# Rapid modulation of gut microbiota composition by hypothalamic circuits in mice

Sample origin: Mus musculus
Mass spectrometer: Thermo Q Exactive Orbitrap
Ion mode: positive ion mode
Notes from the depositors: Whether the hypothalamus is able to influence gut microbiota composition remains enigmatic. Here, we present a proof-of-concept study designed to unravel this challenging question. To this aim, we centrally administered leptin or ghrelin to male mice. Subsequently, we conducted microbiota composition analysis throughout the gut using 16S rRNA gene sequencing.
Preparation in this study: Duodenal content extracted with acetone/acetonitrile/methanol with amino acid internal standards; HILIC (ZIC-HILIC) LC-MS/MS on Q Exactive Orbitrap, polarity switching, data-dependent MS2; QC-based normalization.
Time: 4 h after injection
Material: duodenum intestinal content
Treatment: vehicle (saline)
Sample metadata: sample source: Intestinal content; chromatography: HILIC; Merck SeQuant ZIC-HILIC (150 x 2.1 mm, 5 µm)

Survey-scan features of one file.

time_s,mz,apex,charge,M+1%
560,113.071,2.2e5,-,-
560,599.338,2.1e5,-,-
560,417.234,2.0e5,-,-
560,533.274,1.9e5,-,-
560,344.163,1.5e5,-,-
560,226.118,1.2e5,-,-
560,125.071,1.2e5,-,-
560,298.128,1.1e5,-,-
560,117.074,1.0e5,-,-
560,113.035,9.5e4,-,-
560,83.067,6.2e4,-,-
564,120.082,1.3e6,-,-
564,182.985,8.2e5,-,-
564,144.065,8.2e5,-,-
564,318.202,8.0e5,-,-
564,211.075,7.6e5,-,-
564,67.042,6.0e5,-,-
564,477.282,4.8e5,-,-
564,129.102,4.7e5,-,-
564,290.160,3.4e5,-,-
564,357.213,3.0e5,-,-
564,129.066,2.6e5,-,-
564,401.239,2.4e5,-,-
564,141.102,1.4e5,-,-
564,197.001,1.2e5,-,-
564,421.211,1.1e5,-,-
564,502.498,9.6e4,-,-
564,149.046,8.8e4,-,-
564,110.055,7.0e4,-,-
567,137.046,1.6e6,-,-
567,271.140,1.6e6,-,-
567,375.223,1.0e6,1,18
567,144.982,9.6e5,-,-
567,60.081,7.6e5,-,-
567,114.092,7.3e5,-,-
567,128.082,6.3e5,-,-
567,316.186,6.0e5,-,-
567,304.186,5.6e5,-,-
567,74.060,5.3e5,-,-
567,111.055,4.0e5,-,-
567,446.260,3.8e5,-,-
567,88.039,3.8e5,-,-
567,186.112,3.5e5,-,-
567,86.060,3.1e5,-,-
567,419.251,2.3e5,-,-
567,102.066,2.3e5,-,-
567,353.324,1.9e5,-,-
567,350.172,1.8e5,-,-
567,195.123,1.7e5,-,-
567,82.053,1.2e5,-,-
567,179.048,1.2e5,-,-
567,184.985,1.1e5,-,-
567,344.227,1.1e5,-,-
567,447.244,9.7e4,-,-
567,423.259,9.1e4,-,-
567,180.990,8.5e4,-,-
567,81.064,8.1e4,-,-
567,432.280,7.9e4,-,-
567,102.128,6.8e4,-,-
570,176.164,1.5e6,-,-
570,233.149,1.1e6,-,-
570,86.096,9.4e5,-,-
570,122.096,5.3e5,-,-
570,215.139,5.0e5,-,-
570,256.096,4.7e5,-,-
570,176.128,4.6e5,-,-
570,146.980,4.3e5,-,-
570,332.181,4.3e5,-,-
570,377.184,2.6e5,-,-
570,105.104,2.3e5,-,-
570,330.202,1.7e5,-,-
570,108.057,1.3e5,-,-
570,501.303,1.1e5,-,-
570,490.286,1.1e5,-,-
570,106.052,1.0e5,-,-
570,131.162,1.0e5,-,-
570,200.164,8.9e4,-,-
570,156.138,7.3e4,-,-
573,87.044,1.9e6,-,-
573,373.244,8.7e5,-,-
573,190.107,6.7e5,-,-
573,118.122,6.1e5,-,-
573,145.134,4.9e5,-,-
573,283.128,4.6e5,-,-
573,456.281,3.5e5,-,-
573,212.074,3.4e5,-,-
573,128.071,2.0e5,-,-
573,472.276,1.8e5,-,-
573,115.063,1.4e5,-,-
573,543.312,9.9e4,-,-
573,86.071,5.7e4,-,-
576,136.043,1.3e6,-,-
576,123.102,6.5e5,-,-
576,387.223,4.0e5,-,-
576,782.569,3.6e5,-,-
576,416.250,3.1e5,-,-
576,382.196,2.2e5,-,-
576,247.129,2.0e5,-,-
576,249.147,1.9e5,-,-
576,456.317,1.8e5,-,-
576,127.086,1.6e5,-,-
576,62.036,1.6e5,-,-
576,143.081,1.6e5,-,-
576,217.118,1.4e5,-,-
576,296.132,1.2e5,-,-
576,811.604,1.1e5,-,-
576,305.190,9.9e4,-,-
576,181.988,7.8e4,-,-
580,159.113,9.1e5,-,-
580,561.324,6.8e5,-,-
580,83.063,6.5e5,-,-
580,405.234,5.7e5,-,-
580,359.228,3.1e5,-,-
580,83.041,3.0e5,-,-
580,460.276,2.5e5,-,-
580,88.112,2.3e5,-,-
580,396.224,2.3e5,-,-
580,292.132,2.1e5,-,-
580,201.123,1.6e5,-,-
580,122.084,1.3e5,-,-
580,224.012,1.2e5,-,-
580,105.113,1.2e5,-,-
580,372.310,1.1e5,-,-
580,234.153,1.1e5,-,-
580,513.302,9.6e4,-,-
580,69.045,8.7e4,-,-
580,96.057,8.2e4,-,-
580,228.134,6.8e4,-,-
583,345.213,1.1e6,1,22
583,294.181,2.2e5,-,-
583,376.186,1.9e5,-,-
583,486.291,1.6e5,-,-
583,242.150,1.4e5,-,-
583,180.102,1.3e5,-,-
583,173.128,8.7e4,-,-
583,357.355,7.2e4,-,-
586,279.134,1.5e6,-,-
586,246.145,1.3e6,-,-
586,280.129,9.5e5,-,-
586,184.064,5.9e5,-,-
586,547.309,5.5e5,-,-
586,314.123,5.4e5,-,-
586,304.175,5.0e5,-,-
586,399.271,4.9e5,-,-
586,272.160,3.5e5,-,-
586,334.197,3.5e5,-,-
586,136.087,2.7e5,-,-
586,338.170,1.5e5,-,-
586,130.109,1.4e5,-,-
586,173.092,1.3e5,-,-
586,139.050,1.3e5,-,-
586,458.260,1.2e5,-,-
586,132.065,7.0e4,-,-
589,221.095,1.2e6,1,8
589,295.129,5.8e5,-,-
589,88.076,5.2e5,-,-
589,294.144,4.1e5,-,-
589,116.082,3.4e5,-,-
589,462.237,2.3e5,-,-
589,81.042,1.4e5,-,-
589,175.107,1.3e5,-,-
589,476.271,9.3e4,-,-
592,290.171,9.9e5,-,-
592,120.056,2.3e5,-,-
592,89.071,1.8e5,-,-
592,332.170,9.5e4,-,-
596,191.105,1.1e6,-,-
596,145.099,9.9e5,-,-
596,331.197,4.6e5,-,-
599,82.042,2.2e5,-,-
602,255.134,2.0e6,-,-
602,156.042,7.0e5,-,-
602,176.139,6.2e5,-,-
602,92.002,2.2e5,-,-
602,80.049,2.1e5,-,-
602,304.132,1.6e5,-,-
605,122.027,1.7e6,-,-
605,104.071,1.1e6,-,-
605,231.145,8.7e5,-,-
605,70.065,5.3e5,-,-
605,76.039,3.9e5,-,-
605,388.218,2.0e5,-,-
605,194.117,1.9e5,-,-
608,133.032,1.2e6,-,-
608,118.105,7.2e5,-,-
608,152.070,6.8e5,-,-
608,133.099,4.6e5,-,-
608,192.102,3.3e5,-,-
608,300.202,1.8e5,-,-
608,91.058,1.6e5,-,-
608,440.337,1.4e5,-,-
611,137.046,2.1e6,-,-
611,362.085,2.0e6,-,-
611,100.076,1.8e6,-,-
611,67.042,6.0e5,-,-
611,759.572,3.8e5,-,-
611,171.149,2.8e5,-,-
611,157.097,2.3e5,-,-
611,391.218,1.3e5,-,-
615,246.145,1.3e6,-,-
